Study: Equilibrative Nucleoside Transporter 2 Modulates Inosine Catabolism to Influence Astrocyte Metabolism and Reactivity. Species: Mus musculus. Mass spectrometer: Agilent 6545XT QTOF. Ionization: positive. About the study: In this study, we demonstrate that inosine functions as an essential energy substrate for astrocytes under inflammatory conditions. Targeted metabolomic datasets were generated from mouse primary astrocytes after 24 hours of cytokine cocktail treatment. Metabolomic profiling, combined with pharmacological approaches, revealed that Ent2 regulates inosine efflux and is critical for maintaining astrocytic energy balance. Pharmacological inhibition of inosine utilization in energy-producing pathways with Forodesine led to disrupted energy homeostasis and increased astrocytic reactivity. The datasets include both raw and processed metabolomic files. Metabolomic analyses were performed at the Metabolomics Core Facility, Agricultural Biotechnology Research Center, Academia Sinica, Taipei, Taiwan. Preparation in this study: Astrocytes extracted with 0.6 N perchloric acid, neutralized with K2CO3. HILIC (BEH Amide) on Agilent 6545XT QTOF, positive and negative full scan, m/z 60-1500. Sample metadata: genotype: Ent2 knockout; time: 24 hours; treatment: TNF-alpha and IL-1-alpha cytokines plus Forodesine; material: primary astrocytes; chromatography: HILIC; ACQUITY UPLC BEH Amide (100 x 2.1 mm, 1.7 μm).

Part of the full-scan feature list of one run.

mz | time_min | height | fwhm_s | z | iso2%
675.259 | 0.80 | 1.6e3 | 2 | - | -
654.331 | 0.81 | 1.7e4 | 2 | 1 | 4
695.357 | 0.81 | 8.6e3 | 2 | 1 | -
637.304 | 0.81 | 2.1e3 | 3 | 1 | -
589.326 | 0.82 | 5.2e3 | 2 | 1 | -
543.341 | 0.82 | 2.0e3 | 2 | - | -
554.174 | 0.82 | 2.0e3 | 2 | 1 | 30
434.312 | 0.82 | 2.6e4 | 2 | 1 | -
491.358 | 0.82 | 1.0e4 | 2 | - | -
371.100 | 0.82 | 3.8e3 | 3 | 1 | 18
531.273 | 0.82 | 3.5e3 | 3 | 1 | -
463.129 | 0.82 | 3.1e3 | 2 | 1 | 19
223.063 | 0.82 | 2.5e3 | 3 | - | -
548.299 | 0.82 | 2.4e3 | 2 | 1 | -
297.082 | 0.82 | 1.8e3 | 3 | - | -
393.287 | 0.83 | 3.8e5 | 2 | 1 | 1
376.260 | 0.83 | 1.9e5 | 2 | 1 | 1
398.241 | 0.83 | 8.9e3 | 2 | 1 | -
473.264 | 0.83 | 8.4e3 | 2 | 1 | -
415.211 | 0.84 | 6.0e4 | 3 | 1 | 2
119.086 | 0.84 | 5.2e3 | 3 | 1 | -
135.080 | 0.84 | 2.1e3 | 2 | - | -
432.237 | 0.85 | 1.6e4 | 3 | 1 | 3
135.016 | 0.85 | 6.2e3 | 18 | - | -
368.982 | 0.85 | 2.6e3 | 9 | - | -
721.926 | 0.85 | 2.4e3 | 8 | - | -
370.979 | 0.85 | 2.4e3 | 9 | - | -
288.288 | 0.86 | 3.3e3 | 3 | 1 | -
723.923 | 0.86 | 1.7e3 | 8 | - | -
564.357 | 0.92 | 3.0e3 | 2 | 1 | -
520.331 | 0.92 | 2.7e3 | 2 | 1 | -
476.305 | 0.92 | 2.4e3 | 2 | 1 | -
273.166 | 0.92 | 2.3e3 | 2 | - | -
608.383 | 0.92 | 2.1e3 | 2 | 1 | -
245.136 | 0.92 | 1.9e3 | 2 | - | -
606.367 | 0.92 | 1.8e3 | 2 | 2 | -
628.381 | 0.92 | 1.8e3 | 2 | 2 | -
137.013 | 0.92 | 1.7e3 | 18 | - | -
584.355 | 0.92 | 1.7e3 | 2 | 2 | -
59.049 | 0.92 | 1.7e3 | 5 | - | -
650.394 | 0.92 | 1.7e3 | 2 | 2 | -
432.279 | 0.93 | 2.9e3 | 2 | 1 | -
388.253 | 0.93 | 2.1e3 | 3 | 1 | -
192.159 | 0.95 | 2.5e4 | 13 | - | -
215.125 | 0.95 | 4.2e3 | 5 | 1 | -
124.024 | 0.95 | 2.0e3 | 5 | - | -
98.975 | 0.96 | 6.7e3 | 5 | - | -
82.998 | 0.96 | 2.3e3 | 5 | - | -
157.083 | 0.97 | 9.7e3 | 3 | 1 | -
261.130 | 0.97 | 2.4e3 | 4 | - | -
141.109 | 0.97 | 1.6e3 | 4 | - | -
224.128 | 1.00 | 6.4e3 | 10 | 1 | -
215.223 | 1.01 | 2.2e3 | 6 | - | -
118.086 | 1.04 | 2.6e3 | 15 | - | -
181.026 | 1.11 | 3.1e3 | 13 | - | -
239.148 | 1.11 | 3.9e3 | 3 | 1 | -
217.104 | 1.11 | 3.1e3 | 3 | - | -
283.174 | 1.11 | 2.2e3 | 3 | - | -
133.086 | 1.11 | 1.6e3 | 5 | - | -
312.977 | 1.12 | 3.5e4 | 3 | 1 | 8
344.018 | 1.12 | 6.4e3 | 3 | 1 | -
195.123 | 1.12 | 5.1e3 | 4 | 1 | -
89.059 | 1.12 | 3.8e3 | 4 | - | -
187.053 | 1.12 | 1.7e3 | 3 | - | -
298.096 | 1.13 | 4.5e3 | 4 | 1 | -
157.096 | 1.13 | 2.5e3 | 4 | - | -
257.971 | 1.13 | 2.3e3 | 5 | - | -
136.062 | 1.13 | 1.6e3 | 4 | - | -
143.087 | 1.23 | 2.4e3 | 4 | - | -
162.127 | 1.23 | 1.6e3 | 5 | - | -
123.081 | 1.24 | 2.5e3 | 8 | - | -
148.111 | 1.24 | 1.7e3 | 5 | - | -
317.174 | 1.24 | 1.6e3 | 3 | - | -
122.097 | 1.25 | 2.9e5 | 5 | 1 | -
157.083 | 1.25 | 2.7e4 | 4 | 1 | -
108.080 | 1.25 | 3.4e3 | 4 | - | -
199.984 | 1.26 | 3.1e5 | 6 | 1 | 4
156.139 | 1.26 | 9.4e4 | 4 | 1 | -
136.112 | 1.26 | 3.6e4 | 5 | 1 | -
253.008 | 1.26 | 3.0e4 | 4 | 1 | 5
142.962 | 1.26 | 1.8e4 | 5 | 1 | 7
116.016 | 1.26 | 1.3e4 | 6 | - | -
116.983 | 1.26 | 6.4e3 | 4 | - | -
121.089 | 1.26 | 3.7e3 | 4 | - | -
387.101 | 1.26 | 2.0e3 | 4 | 1 | -
77.038 | 1.26 | 1.7e3 | 5 | - | -
231.026 | 1.26 | 7.8e5 | 5 | 1 | 6
174.004 | 1.26 | 3.4e4 | 5 | 1 | 6
142.122 | 1.26 | 1.8e4 | 4 | 1 | -
116.107 | 1.26 | 1.2e4 | 5 | 1 | -
150.128 | 1.26 | 8.7e3 | 5 | 1 | -
58.065 | 1.26 | 5.7e3 | 5 | - | -
174.148 | 1.26 | 5.3e3 | 6 | 1 | 14
84.974 | 1.26 | 3.7e3 | 6 | - | -
386.155 | 1.26 | 2.4e3 | 3 | 1 | -
268.981 | 1.26 | 1.9e3 | 3 | - | -
192.160 | 1.27 | 4.1e4 | 5 | 1 | 1
164.143 | 1.27 | 3.3e3 | 5 | 1 | -
180.175 | 1.27 | 2.2e3 | 5 | 1 | -
101.070 | 1.27 | 1.9e3 | 3 | - | -
70.029 | 1.27 | 1.8e3 | 4 | - | -
100.075 | 1.27 | 1.7e3 | 5 | - | -
138.091 | 1.29 | 2.6e4 | 2 | - | -
123.055 | 1.29 | 2.0e4 | 2 | 1 | -
111.091 | 1.29 | 1.3e4 | 2 | 1 | -
130.086 | 1.29 | 1.2e4 | 2 | - | -
257.971 | 1.29 | 7.5e3 | 3 | 1 | 9
134.082 | 1.29 | 4.8e3 | 2 | - | -
304.299 | 1.29 | 4.2e3 | 1 | - | -
332.330 | 1.29 | 2.7e3 | 2 | - | -
196.169 | 1.29 | 2.6e3 | 2 | - | -
244.263 | 1.29 | 2.6e3 | 2 | - | -
139.123 | 1.29 | 2.5e3 | 2 | - | -
286.997 | 1.29 | 2.1e3 | 2 | - | -
784.487 | 1.29 | 1.6e3 | 2 | 1 | -
143.082 | 1.29 | 1.6e3 | 2 | - | -
418.246 | 1.29 | 1.6e3 | 2 | - | -
312.977 | 1.30 | 3.0e5 | 2 | 1 | 6
344.019 | 1.30 | 1.5e5 | 2 | 1 | -
195.123 | 1.30 | 8.6e4 | 2 | 1 | -
217.104 | 1.30 | 8.5e4 | 2 | 1 | -
239.149 | 1.30 | 8.0e4 | 2 | 1 | -
366.001 | 1.30 | 7.1e4 | 2 | 1 | -
157.097 | 1.30 | 5.5e4 | 2 | 1 | -
283.175 | 1.30 | 4.1e4 | 2 | 1 | 2
388.254 | 1.30 | 4.0e4 | 2 | 1 | -
432.280 | 1.30 | 3.8e4 | 2 | 1 | -
476.306 | 1.30 | 3.5e4 | 2 | 1 | -
520.332 | 1.30 | 3.3e4 | 2 | 1 | -
346.034 | 1.30 | 3.3e4 | 2 | 1 | 7
89.060 | 1.30 | 3.3e4 | 2 | 1 | 5
564.358 | 1.30 | 3.1e4 | 2 | 1 | -
367.132 | 1.30 | 3.0e4 | 2 | 1 | -
344.228 | 1.30 | 2.9e4 | 2 | 1 | 3
368.016 | 1.30 | 2.6e4 | 2 | 1 | 8
261.130 | 1.30 | 2.6e4 | 2 | 1 | -
314.991 | 1.30 | 2.4e4 | 3 | 1 | 9
173.078 | 1.30 | 2.1e4 | 2 | 1 | -
608.384 | 1.30 | 2.1e4 | 2 | 1 | -
648.379 | 1.30 | 1.9e4 | 2 | 1 | -
604.353 | 1.30 | 1.8e4 | 2 | 1 | -
560.327 | 1.30 | 1.8e4 | 2 | 1 | -
187.053 | 1.30 | 1.6e4 | 2 | 1 | -
133.086 | 1.30 | 1.6e4 | 2 | - | -
692.405 | 1.30 | 1.5e4 | 2 | 1 | -
327.201 | 1.30 | 1.5e4 | 2 | 1 | -
115.087 | 1.30 | 1.4e4 | 2 | - | -
343.295 | 1.30 | 1.4e4 | 2 | - | -
652.410 | 1.30 | 1.4e4 | 2 | 1 | -
300.201 | 1.30 | 1.1e4 | 2 | - | -
305.157 | 1.30 | 1.1e4 | 2 | - | -
516.301 | 1.30 | 1.1e4 | 2 | 1 | -
502.292 | 1.30 | 1.0e4 | 2 | 1 | -
83.060 | 1.30 | 9.4e3 | 2 | - | -
736.430 | 1.30 | 9.0e3 | 2 | 1 | -
696.436 | 1.30 | 7.8e3 | 2 | 1 | -
202.179 | 1.30 | 6.7e3 | 2 | - | -
400.342 | 1.30 | 6.3e3 | 2 | - | -
97.076 | 1.30 | 6.1e3 | 2 | - | -
80.050 | 1.30 | 5.9e3 | 2 | - | -
99.055 | 1.30 | 5.6e3 | 2 | - | -
381.974 | 1.30 | 5.5e3 | 2 | - | -
780.457 | 1.30 | 5.5e3 | 2 | 1 | -
472.274 | 1.30 | 5.5e3 | 2 | 1 | -
177.112 | 1.30 | 5.0e3 | 2 | - | -
60.056 | 1.30 | 4.9e3 | 2 | - | -
349.182 | 1.30 | 4.7e3 | 2 | - | -
227.175 | 1.30 | 4.3e3 | 2 | - | -
371.227 | 1.30 | 4.3e3 | 2 | - | -
299.207 | 1.30 | 3.3e3 | 2 | - | -
148.043 | 1.30 | 3.2e3 | 2 | - | -
740.461 | 1.30 | 3.1e3 | 2 | 1 | -
393.209 | 1.30 | 3.0e3 | 2 | - | -
383.988 | 1.30 | 3.0e3 | 2 | - | -
140.071 | 1.30 | 2.9e3 | 3 | - | -
421.258 | 1.30 | 2.8e3 | 2 | 2 | -
228.116 | 1.30 | 2.8e3 | 2 | - | -
213.032 | 1.30 | 2.8e3 | 2 | - | -
402.070 | 1.30 | 2.8e3 | 2 | - | -
112.052 | 1.30 | 2.7e3 | 2 | - | -
300.278 | 1.30 | 2.7e3 | 2 | - | -
443.271 | 1.30 | 2.5e3 | 2 | - | -
98.060 | 1.30 | 2.4e3 | 2 | - | -
240.232 | 1.30 | 2.3e3 | 2 | - | -
526.291 | 1.30 | 2.2e3 | 2 | - | -
824.482 | 1.30 | 2.1e3 | 2 | - | -
428.248 | 1.30 | 2.1e3 | 2 | - | -
404.087 | 1.30 | 2.0e3 | 2 | - | -
74.060 | 1.30 | 2.0e3 | 2 | - | -
59.060 | 1.30 | 2.0e3 | 21 | - | -
277.104 | 1.30 | 2.0e3 | 2 | - | -
521.256 | 1.30 | 1.9e3 | 2 | - | -
399.246 | 1.30 | 1.9e3 | 2 | - | -
465.284 | 1.30 | 1.8e3 | 2 | - | -
172.144 | 1.30 | 1.8e3 | 2 | - | -
82.029 | 1.30 | 1.8e3 | 2 | - | -
415.253 | 1.30 | 1.7e3 | 2 | - | -
390.732 | 1.30 | 1.7e3 | 2 | - | -
287.153 | 1.30 | 1.6e3 | 2 | - | -
125.071 | 1.31 | 1.5e5 | 2 | 1 | -
298.097 | 1.31 | 1.5e5 | 2 | 1 | 2
119.038 | 1.31 | 7.0e4 | 2 | 1 | 3
77.017 | 1.31 | 4.8e4 | 2 | - | -
136.062 | 1.31 | 2.5e4 | 2 | 1 | -
102.012 | 1.31 | 2.3e4 | 2 | - | -
108.044 | 1.31 | 9.7e3 | 2 | - | -
82.065 | 1.31 | 8.9e3 | 2 | - | -
151.096 | 1.31 | 8.7e3 | 3 | - | -
82.052 | 1.31 | 3.5e3 | 5 | - | -
84.986 | 1.31 | 3.2e3 | 2 | - | -
117.023 | 1.31 | 2.2e5 | 2 | 1 | 2
75.001 | 1.31 | 1.1e4 | 2 | - | -
90.012 | 1.31 | 3.7e3 | 2 | - | -
81.045 | 1.31 | 2.1e3 | 3 | - | -
111.055 | 1.32 | 1.4e4 | 5 | 1 | -
229.009 | 1.32 | 1.0e4 | 3 | 1 | -
130.159 | 1.32 | 2.3e3 | 4 | - | -
110.071 | 1.33 | 1.7e3 | 14 | - | -
200.139 | 1.35 | 3.3e3 | 6 | - | -
108.988 | 1.36 | 2.0e3 | 4 | - | -
214.154 | 1.36 | 1.5e4 | 5 | 1 | -
606.368 | 1.37 | 9.7e3 | 4 | 2 | -
584.355 | 1.37 | 9.2e3 | 4 | 2 | -
628.381 | 1.37 | 8.9e3 | 5 | 2 | -
650.394 | 1.37 | 8.3e3 | 5 | 2 | -
672.407 | 1.37 | 7.1e3 | 4 | 2 | -
562.342 | 1.37 | 7.0e3 | 4 | 2 | -
694.420 | 1.37 | 5.9e3 | 4 | 2 | -
540.329 | 1.37 | 5.0e3 | 4 | 2 | -
518.316 | 1.37 | 3.6e3 | 4 | 2 | -
738.446 | 1.37 | 2.5e3 | 5 | 2 | -
496.303 | 1.37 | 2.1e3 | 4 | 2 | -
175.053 | 1.37 | 1.8e3 | 4 | - | -
226.180 | 1.38 | 1.4e4 | 3 | 1 | -
266.172 | 1.38 | 5.2e3 | 3 | 1 | -
716.433 | 1.38 | 3.8e3 | 5 | 2 | -
174.075 | 1.38 | 2.8e3 | 5 | - | -
244.190 | 1.38 | 1.9e3 | 3 | - | -
760.459 | 1.38 | 1.7e3 | 5 | 2 | -
203.139 | 1.39 | 1.6e3 | 6 | - | -
84.045 | 1.40 | 2.3e3 | 7 | - | -
144.065 | 1.40 | 2.1e3 | 7 | - | -
99.081 | 1.41 | 1.7e3 | 24 | - | -
224.128 | 1.41 | 2.9e3 | 13 | 1 | -
155.117 | 1.42 | 2.3e3 | 9 | - | -
255.181 | 1.43 | 7.7e4 | 4 | 1 | 1
386.084 | 1.43 | 2.4e4 | 4 | 1 | 6
102.012 | 1.44 | 4.3e3 | 5 | - | -
181.108 | 1.44 | 3.3e3 | 7 | 1 | -
174.044 | 1.44 | 2.1e3 | 5 | - | -
191.070 | 1.45 | 3.7e3 | 4 | - | -
346.034 | 1.46 | 1.1e4 | 3 | 1 | 9
314.992 | 1.46 | 1.1e4 | 3 | 1 | 9
257.971 | 1.46 | 3.7e3 | 3 | - | -
368.015 | 1.46 | 4.8e3 | 4 | 1 | 10
134.081 | 1.46 | 1.8e3 | 4 | - | -
167.093 | 1.47 | 9.1e4 | 5 | 1 | 1
81.045 | 1.47 | 5.0e3 | 6 | - | -
139.097 | 1.47 | 3.5e3 | 6 | - | -
269.196 | 1.47 | 3.4e3 | 6 | 1 | -
118.086 | 1.47 | 2.3e3 | 15 | - | -
132.012 | 1.49 | 6.1e3 | 7 | - | -
284.994 | 1.51 | 2.4e3 | 8 | - | -
300.968 | 1.51 | 2.0e3 | 7 | - | -
150.055 | 1.66 | 1.7e3 | 11 | - | -
143.081 | 1.68 | 1.9e4 | 7 | 1 | -
125.071 | 1.68 | 1.5e4 | 7 | 1 | -
126.055 | 1.68 | 2.4e3 | 7 | - | -
108.044 | 1.68 | 2.4e3 | 8 | - | -
144.927 | 1.68 | 1.9e3 | 17 | - | -
109.051 | 1.69 | 3.8e3 | 8 | - | -
119.035 | 1.70 | 2.4e4 | 8 | 1 | -
92.024 | 1.70 | 2.4e3 | 8 | - | -
82.065 | 1.70 | 2.1e3 | 8 | - | -
136.063 | 1.71 | 8.6e5 | 8 | 1 | -
260.185 | 1.74 | 2.8e3 | 10 | - | -
116.106 | 1.75 | 4.6e3 | 11 | - | -
99.081 | 1.75 | 2.5e3 | 11 | - | -
128.953 | 1.78 | 2.3e3 | 17 | - | -
150.112 | 1.78 | 1.7e3 | 9 | - | -
196.082 | 1.79 | 3.3e3 | 9 | - | -
224.128 | 1.79 | 3.1e3 | 16 | - | -
269.106 | 1.79 | 2.0e3 | 10 | - | -
268.103 | 1.81 | 2.4e4 | 10 | - | -
127.123 | 1.81 | 2.7e3 | 21 | - | -
89.108 | 1.82 | 5.7e3 | 17 | - | -
112.051 | 1.82 | 2.4e3 | 9 | - | -
58.065 | 1.82 | 2.3e3 | 12 | - | -
215.223 | 1.83 | 2.4e4 | 5 | 1 | -
146.165 | 1.83 | 1.9e4 | 21 | 1 | -
84.081 | 1.83 | 1.8e4 | 21 | 1 | -
158.165 | 1.83 | 1.5e4 | 16 | 1 | -
129.138 | 1.83 | 1.2e4 | 26 | 1 | -
227.223 | 1.83 | 1.1e4 | 15 | 1 | -
203.223 | 1.83 | 9.9e3 | 26 | 1 | -
72.081 | 1.83 | 6.4e3 | 18 | 1 | -
112.112 | 1.83 | 4.0e3 | 26 | 1 | -
98.096 | 1.83 | 3.1e3 | 19 | - | -
141.138 | 1.83 | 2.5e3 | 20 | - | -
115.123 | 1.83 | 1.8e3 | 18 | - | -
86.096 | 1.83 | 1.8e3 | 35 | - | -
114.067 | 1.84 | 5.0e5 | 9 | 1 | -
159.028 | 1.85 | 7.4e3 | 4 | 1 | -
121.040 | 1.85 | 4.3e3 | 11 | - | -
110.035 | 1.87 | 5.0e3 | 3 | - | -
127.073 | 1.87 | 2.1e3 | 3 | - | -
94.040 | 1.87 | 2.0e3 | 4 | - | -
137.046 | 1.88 | 4.9e5 | 3 | 1 | -
154.133 | 1.88 | 3.3e3 | 4 | 1 | 14
246.170 | 1.88 | 2.2e3 | 5 | - | -
201.087 | 1.88 | 1.9e3 | 4 | - | -
154.042 | 1.89 | 1.3e4 | 3 | 1 | 29
119.073 | 1.89 | 1.7e3 | 2 | - | -
200.047 | 1.90 | 2.3e4 | 2 | 1 | 23
338.049 | 1.91 | 2.4e3 | 15 | - | -
340.047 | 1.95 | 1.7e3 | 15 | - | -
52.087 | 1.99 | 1.6e3 | 13 | - | -
88.064 | 2.04 | 3.2e3 | 13 | - | -
105.090 | 2.04 | 2.4e3 | 13 | - | -
177.043 | 2.06 | 5.4e3 | 12 | - | -
179.040 | 2.06 | 5.0e3 | 13 | - | -
285.046 | 2.07 | 3.0e3 | 14 | - | -
287.044 | 2.07 | 2.0e3 | 13 | - | -
232.043 | 2.07 | 1.7e3 | 13 | - | -
112.051 | 2.11 | 2.9e3 | 6 | - | -
136.062 | 2.13 | 2.8e3 | 13 | - | -
114.066 | 2.13 | 1.7e3 | 11 | - | -
637.383 | 2.16 | 2.1e3 | 7 | 1 | -
123.080 | 2.16 | 1.6e3 | 22 | - | -
615.403 | 2.16 | 2.3e4 | 6 | 1 | 5
186.022 | 2.18 | 1.3e4 | 5 | 1 | 4
58.995 | 2.18 | 3.1e3 | 5 | - | -
160.042 | 2.18 | 2.0e3 | 5 | - | -
203.049 | 2.19 | 1.1e5 | 4 | 1 | 2
217.064 | 2.19 | 8.7e4 | 4 | 1 | 2
100.021 | 2.19 | 3.3e4 | 5 | 1 | 3
146.027 | 2.19 | 1.7e4 | 5 | 1 | 4
201.087 | 2.19 | 1.4e4 | 5 | 1 | -
172.006 | 2.19 | 1.1e4 | 5 | 1 | 4
99.055 | 2.19 | 9.5e3 | 5 | 1 | 8
114.037 | 2.19 | 8.3e3 | 5 | 1 | 4
185.038 | 2.19 | 5.9e3 | 5 | - | -
105.000 | 2.19 | 1.9e3 | 5 | - | -
199.054 | 2.19 | 1.9e3 | 6 | - | -
315.111 | 2.19 | 1.8e3 | 4 | - | -
225.030 | 2.20 | 8.7e3 | 5 | 1 | 5
187.071 | 2.20 | 5.0e3 | 6 | - | -
126.001 | 2.20 | 1.9e3 | 5 | - | -
120.081 | 2.21 | 3.9e4 | 5 | 1 | -
187.089 | 2.21 | 2.6e3 | 7 | - | -
166.086 | 2.21 | 4.7e3 | 6 | 1 | -
77.038 | 2.21 | 1.7e3 | 8 | - | -
137.046 | 2.22 | 2.7e5 | 9 | 1 | -
273.175 | 2.22 | 1.3e5 | 7 | 1 | 2
230.132 | 2.22 | 1.6e4 | 7 | 1 | 4
185.074 | 2.22 | 9.2e3 | 7 | 1 | -
232.154 | 2.22 | 4.7e3 | 10 | 1 | -
103.054 | 2.22 | 3.6e3 | 6 | - | -
159.028 | 2.23 | 3.6e3 | 13 | - | -
97.065 | 2.23 | 2.1e3 | 21 | - | -
216.116 | 2.23 | 1.7e3 | 8 | - | -
334.052 | 2.24 | 1.4e4 | 5 | 1 | 6
110.035 | 2.24 | 4.1e3 | 10 | - | -
168.065 | 2.25 | 1.6e3 | 5 | - | -
152.057 | 2.25 | 4.7e4 | 9 | 1 | -
188.070 | 2.25 | 6.9e3 | 7 | 1 | -
159.091 | 2.25 | 3.9e3 | 7 | 1 | -
271.085 | 2.26 | 9.3e3 | 4 | 1 | 4
135.030 | 2.26 | 4.0e3 | 9 | - | -
110.071 | 2.26 | 2.8e3 | 5 | - | -
182.055 | 2.27 | 4.6e3 | 4 | 1 | -
392.195 | 2.27 | 2.0e3 | 5 | 1 | -
174.038 | 2.30 | 3.3e3 | 9 | - | -
291.070 | 2.30 | 2.7e4 | 12 | - | -
357.133 | 2.30 | 5.6e3 | 10 | 1 | -
292.073 | 2.33 | 2.1e3 | 13 | - | -
282.051 | 2.34 | 3.6e3 | 4 | 1 | -
99.081 | 2.34 | 1.6e3 | 41 | - | -
260.069 | 2.35 | 1.6e4 | 4 | 1 | -
307.044 | 2.35 | 1.2e4 | 13 | - | -
132.102 | 2.35 | 3.4e3 | 9 | - | -
116.106 | 2.35 | 3.4e3 | 20 | - | -
262.086 | 2.35 | 6.6e4 | 4 | 1 | 3
284.067 | 2.35 | 6.3e4 | 4 | 1 | 2
244.075 | 2.35 | 4.9e4 | 4 | - | -
214.017 | 2.35 | 3.9e4 | 4 | 1 | 2
130.050 | 2.35 | 2.3e4 | 4 | 1 | -
231.043 | 2.35 | 2.1e4 | 4 | 1 | 3
245.060 | 2.35 | 2.1e4 | 4 | - | -
227.048 | 2.35 | 1.4e4 | 4 | 1 | 4
84.045 | 2.35 | 1.3e4 | 4 | 1 | -
116.016 | 2.35 | 1.2e4 | 4 | - | -
300.040 | 2.35 | 6.2e3 | 4 | 1 | 10
147.077 | 2.35 | 6.0e3 | 4 | 1 | -
133.043 | 2.35 | 4.9e3 | 4 | 1 | -
117.065 | 2.35 | 4.9e3 | 4 | - | -
379.115 | 2.35 | 3.8e3 | 9 | 1 | -
185.038 | 2.35 | 3.1e3 | 4 | - | -
138.091 | 2.35 | 2.7e3 | 48 | - | -
170.026 | 2.35 | 2.1e3 | 4 | - | -
